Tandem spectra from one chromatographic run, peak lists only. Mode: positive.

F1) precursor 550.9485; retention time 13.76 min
below 5%	532.303
5-25%	270.208, 286.897, 296.141, 299.287, 311.022, 451.803, 531.116
above 25% of base peak	298.236, 535.259

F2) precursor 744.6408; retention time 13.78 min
above 25% of base peak	402.460, 430.335, 487.116, 526.118, 553.241, 561.250, 604.115, 612.275, 612.592, 621.203

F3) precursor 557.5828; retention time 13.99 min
above 25% of base peak	248.272, 299.335, 305.147, 371.041, 439.178, 451.210, 476.834, 538.463, 539.155, 539.320

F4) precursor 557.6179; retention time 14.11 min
above 25% of base peak	195.897, 283.147, 343.022, 391.866, 397.055, 521.553, 538.121, 538.405, 540.297, 541.223

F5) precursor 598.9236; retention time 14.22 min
above 25% of base peak	214.897, 226.991, 339.366, 469.116, 480.960, 482.147, 517.310, 540.337, 553.248, 582.442

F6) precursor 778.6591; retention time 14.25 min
above 25% of base peak	334.991, 373.079, 402.009, 409.460, 466.553, 487.053, 488.680, 518.116, 596.024, 770.961

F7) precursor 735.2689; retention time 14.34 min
5-25%	518.967, 655.212
above 25% of base peak	501.217, 502.153, 519.199, 520.167, 653.080, 653.348, 653.984, 654.223

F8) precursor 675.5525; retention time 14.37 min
5-25%	284.847, 366.153, 389.954, 517.179, 542.162, 645.196
above 25% of base peak	388.974, 418.999, 541.246, 657.331

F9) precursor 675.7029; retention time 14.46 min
5-25%	535.273, 594.395, 639.491
above 25% of base peak	360.959, 506.209, 523.303, 542.139, 555.245, 641.272, 659.272

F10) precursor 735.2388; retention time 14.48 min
5-25%	519.117, 520.143, 526.084, 593.234, 615.372, 687.459, 689.378
above 25% of base peak	654.292, 667.054, 733.439

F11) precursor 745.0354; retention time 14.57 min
below 5%	495.004, 608.256, 608.451, 610.274, 662.868
5-25%	607.274, 665.149, 665.349
above 25% of base peak	663.387, 664.334

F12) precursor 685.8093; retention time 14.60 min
5-25%	309.026, 413.178, 669.357
above 25% of base peak	404.884, 511.272, 515.144, 545.220, 653.261, 654.272, 667.617

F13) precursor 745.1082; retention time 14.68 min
below 5%	551.147
5-25%	607.142, 607.335, 608.273, 665.403, 666.311, 675.462, 685.438
above 25% of base peak	663.379, 664.394

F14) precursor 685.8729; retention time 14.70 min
above 25% of base peak	405.122, 431.055, 513.241, 529.199, 603.367, 603.870, 639.459, 668.319, 669.364, 684.248

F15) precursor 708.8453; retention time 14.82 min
below 5%	329.022, 609.349, 663.876, 684.397, 691.335
5-25%	607.257, 608.250, 665.286
above 25% of base peak	663.361, 664.322

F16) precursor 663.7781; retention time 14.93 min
5-25%	493.295, 516.178, 522.455, 535.010, 582.397, 647.228
above 25% of base peak	551.208, 552.216, 607.272, 608.320

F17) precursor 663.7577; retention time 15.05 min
5-25%	517.332, 577.428, 581.415
above 25% of base peak	373.022, 495.126, 549.148, 550.687, 551.227, 552.230, 607.268

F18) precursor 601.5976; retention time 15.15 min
5-25%	315.240, 349.991, 353.146, 459.150, 471.241, 509.209, 518.491, 519.178, 542.241
above 25% of base peak	349.004

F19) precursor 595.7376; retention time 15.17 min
above 25% of base peak	199.803, 303.022, 395.090, 490.123, 547.099, 552.209, 576.399, 577.255, 579.114, 579.460

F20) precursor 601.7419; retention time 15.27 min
5-25%	176.896, 252.945, 459.183, 471.022, 473.126, 517.178, 545.334, 582.334, 592.244
above 25% of base peak	348.957

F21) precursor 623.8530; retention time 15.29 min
above 25% of base peak	199.022, 242.865, 276.978, 301.022, 351.022, 463.301, 519.295, 547.151, 547.405, 548.266

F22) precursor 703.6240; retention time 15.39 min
5-25%	257.991, 503.084, 539.211, 585.459, 597.214, 621.227
above 25% of base peak	388.906, 418.964, 569.239, 685.300

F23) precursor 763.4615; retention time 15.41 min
above 25% of base peak	473.053, 530.116, 561.147, 643.419, 644.390, 644.674, 665.397, 682.462, 743.210, 756.460

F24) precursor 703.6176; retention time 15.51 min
5-25%	341.001, 409.022, 418.928, 524.241
above 25% of base peak	422.085, 499.209, 503.142, 561.334, 575.178, 649.397

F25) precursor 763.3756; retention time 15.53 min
5-25%	499.020, 543.277, 579.146, 651.334, 683.211, 719.122
above 25% of base peak	248.991, 565.241, 643.289, 761.361

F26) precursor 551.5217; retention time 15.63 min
5-25%	299.156, 366.991, 368.709, 507.115, 507.404, 521.460, 536.341
above 25% of base peak	298.133, 418.042, 534.341

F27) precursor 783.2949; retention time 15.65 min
above 25% of base peak	371.053, 466.174, 469.493, 487.137, 496.579, 516.273, 574.740, 603.365, 661.709, 669.306

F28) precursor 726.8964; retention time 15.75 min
below 5%	258.838, 279.024, 413.170, 562.284, 680.768, 681.925
5-25%	561.167, 683.350
above 25% of base peak	681.363, 682.342

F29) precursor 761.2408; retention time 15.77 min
below 5%	410.888, 560.749, 561.924, 663.242, 680.901, 683.299
5-25%	561.188, 680.571
above 25% of base peak	681.305, 682.283

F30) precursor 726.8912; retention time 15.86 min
5-25%	548.334, 601.089, 641.178, 657.241, 681.914
above 25% of base peak	428.929, 681.116, 681.411, 682.358, 711.407

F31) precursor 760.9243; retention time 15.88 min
5-25%	670.257, 681.025, 681.694, 682.122, 682.341, 682.516, 682.942, 683.323, 743.616
above 25% of base peak	681.322

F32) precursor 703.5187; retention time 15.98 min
5-25%	347.960
above 25% of base peak	271.960, 436.897, 445.938, 478.209, 484.147, 501.147, 569.381, 635.209, 701.398

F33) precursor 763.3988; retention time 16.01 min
5-25%	348.864, 448.928, 523.990, 562.240, 609.211, 626.366
above 25% of base peak	506.241, 681.147, 682.360, 683.410

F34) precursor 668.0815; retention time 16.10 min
below 5%	530.214, 586.850, 589.349
5-25%	588.308
above 25% of base peak	586.328, 587.301

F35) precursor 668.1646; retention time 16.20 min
below 5%	585.997, 587.641, 589.219, 622.055
above 25% of base peak	586.359, 587.328, 588.338

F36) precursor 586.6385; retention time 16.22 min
below 5%	327.116, 334.897, 530.687, 543.303
5-25%	475.003, 475.245, 532.322
above 25% of base peak	474.119, 530.207, 531.286

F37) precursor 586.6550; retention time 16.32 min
5-25%	335.021, 371.211, 372.835, 406.961, 474.061, 507.120
above 25% of base peak	475.026, 476.103, 530.184, 531.236

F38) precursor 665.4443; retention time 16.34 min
5-25%	339.022, 483.428, 501.178, 506.990, 587.246, 599.482, 646.897, 663.309, 663.578
above 25% of base peak	586.286

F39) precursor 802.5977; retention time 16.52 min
above 25% of base peak	408.053, 408.492, 409.038, 437.504, 467.147, 496.132, 612.303, 612.741, 785.900, 786.773

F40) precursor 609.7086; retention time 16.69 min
above 25% of base peak	369.022, 443.178, 463.129, 475.209, 526.060, 527.025, 528.991, 550.522, 589.304, 590.428

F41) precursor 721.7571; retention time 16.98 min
5-25%	347.105, 397.968, 398.124, 536.147, 639.084, 640.335, 656.335, 676.084, 676.424
above 25% of base peak	397.071

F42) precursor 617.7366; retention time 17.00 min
above 25% of base peak	312.209, 408.897, 431.147, 463.898, 475.303, 534.928, 535.988, 537.166, 572.362, 599.263

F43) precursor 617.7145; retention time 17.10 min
above 25% of base peak	335.866, 339.122, 434.897, 532.929, 534.022, 535.303, 536.759, 537.104, 538.115, 559.053

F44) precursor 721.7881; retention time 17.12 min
5-25%	339.216, 349.085, 505.055, 540.620, 577.085, 640.311, 652.303, 702.315
above 25% of base peak	397.080, 398.039

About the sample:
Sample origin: Fungi
Instrument: amaZon X
Study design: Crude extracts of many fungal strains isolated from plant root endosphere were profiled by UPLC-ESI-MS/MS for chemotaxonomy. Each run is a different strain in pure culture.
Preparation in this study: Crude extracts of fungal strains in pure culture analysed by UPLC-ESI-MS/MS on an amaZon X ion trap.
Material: crude extract of pure fungal culture
Method: UPLC-ESI-MS/MS, amaZon X
Setting: root endosphere isolate
Dataset: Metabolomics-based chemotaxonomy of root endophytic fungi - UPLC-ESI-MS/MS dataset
